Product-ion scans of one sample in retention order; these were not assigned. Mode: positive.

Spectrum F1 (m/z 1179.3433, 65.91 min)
904.442|1.2 906.363|2.3 907.284|2.1 908.306|2.6 1128.041|1.4 1128.852|2.5 1130.132|100.0 1131.067|2.2

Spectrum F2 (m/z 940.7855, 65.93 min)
343.097|4.8 551.525|15.4 577.536|36.2 591.570|8.1 593.541|22.9 594.615|21.1 595.618|22.2 597.652|6.9 617.470|19.6 619.534|25.6 620.445|9.3 621.502|12.7 623.547|10.0 624.602|13.1 625.548|67.1 627.610|32.5 641.574|16.1 642.532|5.4 643.572|16.9 666.504|11.9 667.564|63.9 877.858|5.0 880.694|9.6 881.646|28.1 882.675|5.0 905.781|63.0 922.707|13.7 923.790|100.0

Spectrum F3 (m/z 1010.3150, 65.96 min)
206.999|3.7 236.994|100.0 237.881|1.5 265.029|1.2 266.986|2.4 281.044|3.0 295.135|1.5 311.074|17.4 340.963|4.6 355.120|10.1 369.151|1.6 371.083|9.8 385.061|7.4 415.155|2.3 429.143|5.7 445.092|8.2 459.175|8.1 503.145|4.1 519.153|1.5 533.240|6.5 607.180|7.9 681.289|6.5 755.266|2.1 829.310|2.4 903.283|2.0 978.054|3.7 991.734|1.9 992.804|1.8

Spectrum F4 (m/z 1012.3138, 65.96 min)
131.082|1.7 166.144|2.0 184.071|3.0 196.969|2.0 212.039|1.9 215.928|2.3 223.061|6.8 225.039|2.9 237.077|100.0 238.078|22.7 239.075|15.1 251.924|1.6 311.097|4.0 352.744|2.0 371.098|2.1 471.359|2.1 577.928|2.1 780.752|2.2 884.612|2.0 951.851|2.3

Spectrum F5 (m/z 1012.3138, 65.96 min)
206.949|3.3 237.024|100.0 238.007|44.6 238.939|13.5 280.934|7.4 282.098|3.2 311.035|20.2 312.035|7.3 313.041|5.5 340.910|4.3 342.106|3.4 355.027|10.2 356.096|8.6 357.019|4.7 371.064|9.7 372.090|5.4 385.064|9.6 386.066|3.4 430.139|3.0 431.118|3.5 445.157|3.7 460.034|3.5 535.143|3.7 608.157|3.6 683.107|5.4 831.277|3.5 905.260|4.2 979.570|3.8

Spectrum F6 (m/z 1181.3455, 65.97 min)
908.327|2.1 909.234|1.4 1130.349|2.1 1132.175|100.0 1132.880|1.7 1134.103|1.0

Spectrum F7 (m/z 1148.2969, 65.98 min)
124.874|2.0 199.185|2.3 212.265|2.2 223.063|9.7 225.052|3.8 237.077|100.0 238.078|35.7 239.074|30.2 240.074|4.1 241.070|3.3 269.888|2.3 284.125|2.2 311.091|5.3 320.654|2.5 338.839|2.1 350.739|2.5 355.070|3.2 381.355|2.4 401.960|2.3 416.444|2.2 468.792|2.2 540.356|2.0 665.880|2.3 700.619|2.3 849.660|1.9 1014.380|2.3 1089.036|3.2

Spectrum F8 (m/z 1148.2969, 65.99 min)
237.061|100.0 238.066|36.5 239.045|29.1 266.829|18.4 281.033|22.2 281.972|14.1 283.049|11.5 311.159|54.5 312.066|12.7 341.088|15.5 342.948|13.7 355.099|22.1 356.099|25.7 357.061|19.7 371.192|17.8 373.141|14.0 430.090|20.2 431.094|16.0 460.019|22.9 461.249|16.6 504.212|14.8 506.446|14.4 521.225|13.6 536.733|12.7 609.161|20.6 685.295|13.5 831.156|14.6 890.616|12.2

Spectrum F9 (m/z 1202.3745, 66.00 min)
430.175|4.1 478.520|4.8 491.287|4.6 575.526|2.3 576.378|100.0 577.337|53.0 598.454|3.5 638.217|4.3 649.627|5.7 650.823|3.9 710.775|4.4 743.120|5.7 747.635|19.5 748.525|3.3 787.897|3.0 790.634|13.7 791.719|11.0 794.737|4.2 886.732|10.0 920.929|3.9 923.602|3.2 961.866|6.2 1046.817|6.4 1126.348|9.8 1143.084|2.5 1158.856|4.7 1166.781|4.5 1171.822|5.9

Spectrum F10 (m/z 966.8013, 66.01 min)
354.946|17.9 577.596|42.9 601.484|19.9 617.594|14.9 619.545|19.7 620.460|26.4 621.507|34.7 639.703|10.3 645.547|11.1 649.628|13.4 650.598|13.9 651.612|52.8 653.826|22.2 661.466|15.2 665.659|27.7 667.479|42.0 669.564|13.4 684.757|17.5 693.505|11.9 710.587|23.8 711.452|12.2 783.769|10.9 903.889|10.5 906.709|14.5 907.654|75.8 931.763|15.7 948.786|100.0 949.747|75.6

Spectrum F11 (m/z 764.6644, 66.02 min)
184.007|6.0 464.466|3.1 465.410|23.4 466.421|60.4 467.431|49.2 491.436|12.8 492.447|38.3 493.432|36.5 494.354|3.3 518.487|3.3 519.492|7.7 520.494|15.1 521.488|15.5 545.455|3.7 546.489|16.1 547.490|23.2 548.519|5.1 549.479|6.7 573.481|7.3 574.489|37.0 575.518|72.2 576.562|2.8 623.519|24.0 640.691|2.7 729.695|13.5 747.021|10.1 747.662|100.0 748.585|2.9

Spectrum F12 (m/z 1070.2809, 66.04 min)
237.079|100.0 238.119|36.6 267.028|6.9 280.957|10.2 282.061|7.1 311.046|10.9 312.140|7.3 341.131|5.3 342.033|4.5 355.019|16.2 356.091|10.5 371.030|8.8 372.102|2.7 385.205|3.9 429.129|9.0 429.991|5.6 445.077|12.8 446.140|6.4 459.105|4.9 460.173|2.6 503.102|10.0 504.226|6.2 533.207|7.5 577.138|5.7 608.280|8.3 742.136|2.0 1022.383|3.6 1038.480|4.2

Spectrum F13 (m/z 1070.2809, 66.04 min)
237.036|100.0 238.188|1.4 250.966|3.0 267.016|4.2 281.035|9.5 311.027|20.4 325.028|1.3 341.018|6.4 354.992|32.9 355.813|1.6 371.018|9.8 385.135|9.8 415.143|1.3 429.130|13.9 442.345|1.3 445.084|6.4 459.160|5.9 503.182|12.2 519.067|3.0 533.213|5.2 607.211|4.8 641.456|1.5 777.628|1.1 959.416|1.1 1037.242|7.1 1038.411|3.2 1051.901|2.1 1052.861|1.8

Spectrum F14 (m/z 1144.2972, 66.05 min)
236.994|100.0 237.990|20.6 267.017|17.9 281.086|17.0 311.024|33.6 312.015|22.6 341.005|22.4 355.042|47.5 356.158|24.0 371.093|9.1 372.230|9.8 385.196|29.0 386.052|13.9 429.009|29.9 430.169|9.4 445.141|14.7 446.018|11.1 459.124|9.0 460.131|23.1 518.955|14.3 520.148|13.2 534.099|10.1 607.177|15.5 608.235|14.9 681.164|9.3 682.299|8.3 1049.250|8.4 1113.362|16.2

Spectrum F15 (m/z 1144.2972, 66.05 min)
236.991|100.0 248.991|3.5 250.888|3.1 267.004|9.0 277.089|4.1 280.993|16.9 311.021|47.0 324.935|7.6 341.002|17.3 355.074|49.4 355.909|3.1 371.096|20.2 385.061|13.9 429.057|24.1 445.090|10.0 459.107|9.7 502.969|9.8 519.155|5.8 533.161|10.5 607.249|13.4 681.120|13.7 755.020|7.3 829.288|11.0 837.741|3.1 903.295|6.4 1095.114|11.8 1111.345|6.1 1126.010|7.3

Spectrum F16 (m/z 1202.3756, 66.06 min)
281.053|5.2 341.185|4.9 547.411|7.6 549.527|16.4 573.382|4.5 575.753|9.9 576.404|100.0 634.710|3.7 649.397|10.6 674.675|3.4 745.456|3.6 747.614|12.4 790.597|8.6 794.759|45.5 818.798|7.0 860.521|4.8 863.304|3.6 899.640|5.2 918.613|4.8 921.054|3.2 921.720|3.2 940.716|3.7 1124.114|4.2 1125.300|22.2 1142.678|41.0 1143.867|5.9 1184.213|8.5 1185.143|6.3

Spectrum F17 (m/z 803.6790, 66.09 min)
183.991|100.0 184.955|13.0 186.000|3.4 468.353|1.3 547.409|2.5 576.491|1.3 577.496|1.9 618.698|1.7 620.663|1.6 621.478|2.0 661.740|5.2 662.609|74.0 663.574|2.0 679.644|2.3 680.642|8.7 729.612|1.2 743.803|1.8 744.587|3.3 745.505|5.4 760.598|2.3 768.657|1.0 784.899|3.1 785.718|20.4 786.742|3.9

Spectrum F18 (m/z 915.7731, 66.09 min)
91.054|1.5 95.085|3.7 97.101|1.2 104.106|1.5 105.069|1.2 109.100|3.3 119.084|1.3 121.100|1.8 123.116|2.1 124.999|2.8 135.116|2.1 146.980|12.0 147.115|1.3 184.072|100.0 263.232|1.6 367.222|1.5 556.340|2.4 557.350|1.3 601.514|7.8 617.508|5.0 619.524|3.8 632.623|1.2 661.469|1.3 711.623|4.0 731.581|1.3 733.604|14.7 794.570|1.2 857.583|1.6

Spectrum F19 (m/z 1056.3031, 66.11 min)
124.998|3.4 149.044|3.5 163.059|3.4 184.072|56.2 223.062|14.4 224.061|5.5 225.039|4.0 227.018|2.2 237.077|100.0 238.078|23.1 311.095|4.0 378.048|1.9 431.456|2.0 445.464|2.4 446.046|1.9 597.981|2.4 818.390|2.2 965.828|2.4 980.738|2.3

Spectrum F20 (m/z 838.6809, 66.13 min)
91.054|2.6 93.069|2.2 95.085|6.4 105.069|2.1 109.101|3.1 119.085|2.6 121.100|2.9 124.999|1.7 131.084|3.1 133.100|2.0 145.100|1.9 146.981|22.5 155.142|2.2 159.116|1.8 184.072|67.5 185.075|3.4 201.161|2.1 491.406|3.8 492.409|5.9 541.417|2.3 542.423|3.7 634.642|4.7 650.515|3.4 654.608|4.7 655.613|14.4 656.622|100.0 779.603|3.8 780.614|52.0

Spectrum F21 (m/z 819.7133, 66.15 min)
104.106|1.2 124.999|3.7 184.072|100.0 185.075|24.3 186.076|11.3 187.080|1.3

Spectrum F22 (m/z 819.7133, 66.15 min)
183.989|100.0 184.963|25.7 186.044|14.1 187.102|1.9 513.292|1.1 514.436|2.5 515.362|2.3 516.511|1.1 535.425|1.2 536.456|1.1 537.440|1.4 563.525|1.4 564.518|2.1 617.273|1.3 618.584|2.0 634.692|1.9 646.645|1.8 647.518|2.0 678.644|3.0 759.460|2.1 760.480|2.0 761.693|1.1 776.521|3.1 800.854|2.8 801.725|19.6

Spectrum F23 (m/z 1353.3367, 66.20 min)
324.942|30.4 326.939|17.9 340.981|11.7 341.942|19.3 343.106|31.9 355.061|89.8 356.037|47.4 357.040|26.6 371.118|65.0 372.098|12.6 387.011|9.6 429.058|66.7 429.985|40.1 431.093|33.5 432.160|9.8 445.182|100.0 446.151|41.9 446.973|26.0 447.707|11.3 519.039|28.4 520.149|10.5 521.252|14.9 595.095|17.5 1038.290|15.9 1090.965|19.0 1305.231|9.4 1336.092|83.0 1337.062|20.0

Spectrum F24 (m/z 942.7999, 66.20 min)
95.085|7.6 105.066|6.3 106.871|5.8 146.981|17.6 155.821|6.7 184.072|100.0 185.888|7.2 193.980|6.7 194.093|6.3 249.097|5.6 309.782|8.0 331.259|26.9 332.264|11.0 367.221|26.8 368.225|17.1 473.114|7.1 491.746|8.9 494.072|7.1 536.660|7.2 662.476|19.2 685.472|13.1 686.474|9.9 689.630|8.2 759.618|36.2 817.650|6.6

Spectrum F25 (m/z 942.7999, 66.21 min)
367.258|15.0 368.207|12.7 577.634|10.3 593.558|17.6 594.552|16.7 615.405|27.8 620.546|13.3 623.582|14.4 626.511|18.9 627.560|20.1 641.552|41.2 643.495|13.6 644.516|14.7 661.509|13.5 662.442|20.0 665.414|10.4 667.558|20.1 668.558|15.8 669.606|38.2 685.786|11.9 686.566|42.4 687.572|15.4 759.642|13.8 879.773|15.7 882.865|14.2 883.739|100.0 924.715|33.8 925.729|63.7

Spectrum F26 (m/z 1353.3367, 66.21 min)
281.147|11.6 327.953|19.3 340.974|43.1 355.138|81.7 356.101|48.2 371.164|40.1 372.173|25.0 429.073|100.0 430.287|15.2 445.159|44.0 446.090|29.7 503.020|28.3 519.019|23.1 520.003|26.7 579.056|12.6 699.472|22.9 712.209|11.2 751.359|13.2 765.563|17.9 968.970|13.4 987.736|17.3 1055.217|16.5 1073.501|24.7 1136.669|24.7 1236.163|17.4 1294.684|14.4 1318.244|27.3 1335.120|13.9

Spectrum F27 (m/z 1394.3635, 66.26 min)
521.621|43.3 636.439|51.6 712.711|62.5 734.571|20.7 758.726|31.9 769.675|58.9 784.638|36.4 792.741|34.2 807.634|67.0 811.567|45.4 821.393|27.7 850.432|48.4 876.633|50.1 884.659|60.2 1110.740|46.3 1265.166|30.9 1269.319|80.3 1309.248|100.0 1335.832|43.9 1365.863|58.8 1377.029|12.4 1380.000|37.7

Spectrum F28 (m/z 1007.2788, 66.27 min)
405.260|23.8 476.047|14.1 587.569|22.9 606.551|31.9 613.566|37.5 614.529|16.0 619.522|24.1 627.677|20.5 628.764|16.1 643.882|32.3 644.600|14.2 662.248|30.3 681.527|24.7 698.794|19.2 722.744|14.6 725.617|41.8 727.585|16.0 931.602|19.3 947.024|12.7 947.832|15.0 948.833|53.6 964.967|13.5 974.961|29.5 975.768|100.0 976.683|16.6 988.772|84.2 989.921|63.2 991.031|31.8

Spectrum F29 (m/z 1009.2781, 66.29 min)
373.427|19.4 457.091|17.4 551.631|18.1 659.592|17.8 664.525|21.7 673.454|19.6 675.739|35.0 679.424|32.6 680.722|17.1 698.578|37.6 711.792|20.2 725.522|23.2 727.698|35.0 768.669|18.9 789.803|21.0 839.808|21.9 920.751|16.5 925.996|18.2 941.578|21.5 949.965|100.0 950.670|21.5 951.874|68.6 966.726|30.1 976.848|29.4 977.836|61.7 990.872|21.2 991.831|30.7 992.748|38.7

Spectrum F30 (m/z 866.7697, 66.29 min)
184.027|100.0 518.393|7.7 539.460|8.7 549.530|7.5 550.530|7.9 551.599|16.0 552.615|31.6 553.635|18.8 563.496|9.4 565.505|29.3 566.582|27.7 567.520|32.4 569.457|11.1 571.398|8.8 577.618|9.0 578.674|20.0 579.552|31.0 589.569|7.4 591.487|7.9 592.601|47.1 593.668|45.7 667.536|8.0 681.708|36.8 725.653|76.4 806.610|8.6 807.689|85.2 848.776|12.2 849.811|76.8

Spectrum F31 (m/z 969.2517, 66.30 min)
220.878|15.8 267.044|15.0 280.962|93.4 281.931|69.0 283.012|58.0 283.918|11.9 340.965|46.3 342.001|27.4 342.953|37.2 343.996|11.9 355.082|55.8 356.069|29.6 357.058|44.5 358.049|20.0 417.060|14.9 429.024|49.1 430.109|100.0 431.036|84.5 432.056|58.6 503.130|36.4 504.139|65.8 505.092|88.1 506.065|42.9 667.545|11.2 686.570|15.3 687.536|12.5 951.118|17.4 951.886|23.4

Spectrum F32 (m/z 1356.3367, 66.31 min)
343.019|15.2 343.745|12.3 355.231|42.9 356.237|33.8 357.066|45.6 358.257|28.4 371.089|57.3 429.089|54.3 430.290|19.7 431.067|61.6 446.194|100.0 446.983|20.2 505.262|54.1 596.937|41.7 682.541|38.1 723.466|10.0 874.908|60.3 1111.590|24.0 1186.004|48.5 1307.422|20.8 1337.820|23.3 1338.440|13.8 1339.720|51.2

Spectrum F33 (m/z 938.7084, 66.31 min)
309.256|10.3 310.269|4.1 311.213|6.2 577.569|4.6 578.531|4.2 592.549|4.0 593.502|59.2 594.489|98.9 595.555|5.7 596.562|5.0 617.474|6.1 618.515|8.6 619.515|43.3 620.504|81.5 621.414|6.3 622.554|7.0 623.508|3.6 624.537|9.0 641.512|3.6 642.528|3.9 665.584|11.3 666.577|21.3 669.430|9.0 670.510|18.1 672.520|10.4 881.695|4.0 904.796|22.2 922.697|100.0

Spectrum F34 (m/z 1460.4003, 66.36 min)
569.546|32.4 735.691|35.2 848.786|31.8 849.635|17.4 851.774|67.8 866.544|58.5 1121.708|25.9 1205.302|29.0 1442.085|55.5 1460.419|100.0

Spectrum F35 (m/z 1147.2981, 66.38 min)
149.043|1.2 164.079|1.0 181.068|1.4 223.062|8.9 224.063|3.1 225.040|1.2 237.077|100.0 238.078|34.6 239.074|22.0 240.076|3.3 266.881|1.1 285.007|1.5 299.061|2.3 311.095|4.6 312.095|3.2 355.069|3.1 356.068|1.9 357.067|1.1 359.024|2.3 360.028|1.4 626.289|1.4 689.587|1.2

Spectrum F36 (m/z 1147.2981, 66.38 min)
236.991|100.0 238.068|42.3 239.113|26.9 281.077|11.1 282.114|11.5 311.150|35.8 312.153|21.5 313.057|15.6 341.005|18.4 355.042|27.2 356.012|17.6 357.045|18.8 371.055|20.1 373.135|9.8 385.117|9.7 429.117|31.9 430.131|40.0 431.219|12.1 446.190|11.8 460.147|10.2 504.317|9.8 505.178|10.2 534.205|11.9 607.656|12.4 609.185|16.5 610.294|10.0 684.372|14.0 1115.322|12.5

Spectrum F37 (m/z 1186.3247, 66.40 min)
478.217|3.3 490.351|9.1 526.324|2.0 538.452|5.4 576.308|100.0 577.414|22.7 611.572|4.3 633.642|3.0 651.510|8.3 731.541|43.7 732.442|14.6 774.566|12.2 775.802|15.6 776.684|3.2 871.031|8.3 927.214|16.5 1004.957|7.5 1022.021|2.6 1045.121|6.4 1128.861|6.6 1142.633|8.1 1156.101|6.3

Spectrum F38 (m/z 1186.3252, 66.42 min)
490.344|14.8 539.576|14.0 576.483|100.0 577.354|21.5 578.444|10.8 609.451|20.4 611.491|18.8 731.669|10.4 734.069|16.3 800.837|6.9 818.704|13.1 828.716|21.1 835.288|29.2 848.323|5.0 985.742|9.5 1044.087|5.8

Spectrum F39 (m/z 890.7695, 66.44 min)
285.200|5.6 286.215|4.5 543.406|7.7 544.473|16.3 545.411|18.6 568.460|5.2 569.475|13.5 570.486|22.1 571.486|23.2 575.570|82.5 577.506|20.8 591.505|43.8 592.449|4.5 593.607|56.8 595.609|6.0 597.517|5.3 603.617|15.3 617.513|100.0 622.551|9.8 623.549|9.3 625.570|5.1 645.566|5.3 707.595|6.3 749.733|4.3 831.698|29.2 855.730|6.2 872.775|5.6 873.695|55.0

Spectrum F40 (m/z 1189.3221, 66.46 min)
354.952|18.9 356.102|14.7 430.117|24.0 455.439|11.1 459.708|11.3 578.362|13.0 582.596|30.0 637.970|5.3 683.246|18.2 728.919|9.5 733.299|17.2 836.742|29.4 844.323|5.5 1112.330|18.4 1140.267|100.0 1172.027|21.3

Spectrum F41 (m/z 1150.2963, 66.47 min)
149.045|1.5 163.059|2.4 202.770|1.4 208.035|14.0 216.270|1.4 223.062|9.1 224.061|3.1 225.058|4.0 237.077|100.0 238.078|43.2 239.074|57.9 240.075|15.3 241.070|6.3 285.005|2.6 311.095|3.7 313.094|4.9 341.303|3.0 344.973|1.5 356.069|1.9 357.063|2.7 361.026|2.2 362.024|1.9 448.164|1.4 495.817|1.5 523.344|3.4 627.528|7.2 661.311|1.4 942.527|1.4

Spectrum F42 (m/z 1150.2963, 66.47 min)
237.051|100.0 238.040|86.2 239.005|84.8 240.064|34.3 267.087|15.9 311.001|24.7 312.097|21.5 313.129|26.8 314.120|18.9 341.068|17.3 343.041|24.7 356.073|19.2 357.032|32.8 358.047|16.4 371.170|16.3 373.063|17.6 387.057|15.8 430.058|20.3 431.113|38.6 432.101|21.0 464.279|36.2 523.416|89.4 610.256|16.9 627.513|30.0 834.409|28.7 1090.749|80.7 1091.838|46.4 1118.214|23.9

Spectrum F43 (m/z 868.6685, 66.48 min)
184.022|100.0 184.931|2.1 539.536|1.3 540.536|1.3 549.551|5.3 551.606|6.0 567.512|1.1 591.505|2.6 604.568|1.5 611.571|4.0 612.429|3.2 613.572|2.8 617.565|1.6 618.537|4.5 620.578|1.4 640.576|1.2 669.558|3.0 683.637|14.6 685.658|2.1 713.876|1.3 727.752|35.2 783.689|1.3 808.670|1.2 809.656|8.6 825.612|7.6 850.049|1.6 850.789|5.3 851.813|4.3

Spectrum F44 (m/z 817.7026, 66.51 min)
184.024|100.0 184.999|11.5 185.982|2.6 351.258|1.4 489.396|4.1 490.489|1.0 589.416|4.3 617.486|4.3 645.518|1.3 798.700|2.6 799.730|16.0 800.703|1.8

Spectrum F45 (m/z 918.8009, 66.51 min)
575.555|9.9 589.513|10.8 591.480|18.6 599.516|15.4 601.683|24.1 602.541|38.1 603.532|37.0 604.617|19.5 605.589|16.4 615.576|11.5 617.544|52.4 618.558|50.7 619.498|76.1 620.563|27.7 621.552|39.3 623.606|8.7 637.490|15.4 639.583|35.0 641.557|29.6 643.424|27.4 645.527|8.7 733.597|12.6 735.748|8.9 858.333|9.1 859.715|25.7 883.792|100.0 900.726|43.8 901.700|74.1

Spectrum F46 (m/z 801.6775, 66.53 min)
184.027|100.0 281.272|1.5 299.275|2.2 300.319|1.4 467.418|12.8 468.424|14.5 479.403|2.6 480.526|1.8 481.503|3.0 482.527|2.5 522.604|1.6 523.615|2.1 527.428|2.1 528.394|4.6 546.529|1.2 555.521|2.3 556.442|5.3 583.641|1.6 584.542|5.0 612.501|6.2 660.740|9.3 741.733|2.5 742.681|2.1 758.519|1.1 766.755|1.2 783.648|28.4 784.665|30.7

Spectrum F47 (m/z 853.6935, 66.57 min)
95.085|1.3 97.100|1.5 120.965|21.6 124.999|4.1 164.007|36.3 184.072|100.0 185.075|10.6 285.219|1.7 407.945|1.1 423.309|1.2 425.391|1.8 426.396|1.6 441.948|1.0 442.230|1.8 528.352|1.2 670.609|3.8 689.633|2.6 690.643|30.5 711.622|2.7 712.624|36.5 792.110|1.1 794.595|1.2 810.597|4.1

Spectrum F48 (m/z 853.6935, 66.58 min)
183.998|10.6 184.969|2.1 285.275|2.7 485.292|1.1 551.647|4.1 571.419|1.5 597.482|6.0 670.698|2.5 690.657|3.3 711.709|7.3 712.658|100.0 713.592|3.2 730.613|7.0 794.560|34.6 795.841|1.2 809.746|6.0 810.600|89.6 811.464|2.1 835.579|4.5 836.676|5.3

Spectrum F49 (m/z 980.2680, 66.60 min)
149.044|54.1 152.075|2.1 167.054|21.2 179.816|2.1 209.010|2.9 221.082|62.3 225.041|51.1 239.093|39.1 281.049|46.0 285.007|28.0 295.100|8.2 299.059|87.8 326.962|2.8 341.015|33.5 344.973|21.1 355.067|72.2 359.025|100.0 400.979|9.6 415.034|32.1 418.992|7.1 429.085|19.4 449.183|1.9 454.387|2.3 474.999|7.0 680.664|2.1 848.896|2.3 892.298|2.2 939.615|2.3

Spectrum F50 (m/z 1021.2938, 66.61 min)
415.031|11.2 417.341|6.3 447.162|5.0 467.331|7.8 590.464|8.6 617.530|4.8 641.507|5.3 649.405|4.5 669.586|4.5 682.577|4.7 691.538|49.6 692.510|100.0 693.566|45.1 695.828|5.4 717.681|14.5 718.525|30.1 719.561|24.4 738.593|6.8 817.762|4.9 840.866|5.1 841.673|6.2 879.889|5.2 976.701|5.5 985.779|11.8 986.627|8.3 989.090|5.7 1003.104|16.3 1003.854|18.7

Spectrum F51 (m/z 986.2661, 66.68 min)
149.044|100.0 151.040|44.6 167.055|31.7 221.082|63.2 223.079|33.2 225.040|48.6 226.041|29.0 227.038|44.8 239.093|42.1 281.049|36.0 283.045|30.7 299.058|82.1 300.059|55.4 301.056|54.0 302.057|40.6 343.012|35.6 344.008|29.1 356.067|30.5 357.064|67.2 358.065|30.1 359.029|33.7 360.026|35.9 361.023|82.1 362.021|42.3 363.020|38.5 417.031|48.2 418.031|30.1 419.028|27.7

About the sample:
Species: Mus musculus
Study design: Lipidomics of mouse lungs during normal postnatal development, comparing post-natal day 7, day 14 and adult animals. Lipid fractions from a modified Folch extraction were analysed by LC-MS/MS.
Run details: strain: C57BL/6J; method: LC-MS/MS lipidomics, HSS T3 column, Velos Orbitrap, positive mode; material: lung
Dataset: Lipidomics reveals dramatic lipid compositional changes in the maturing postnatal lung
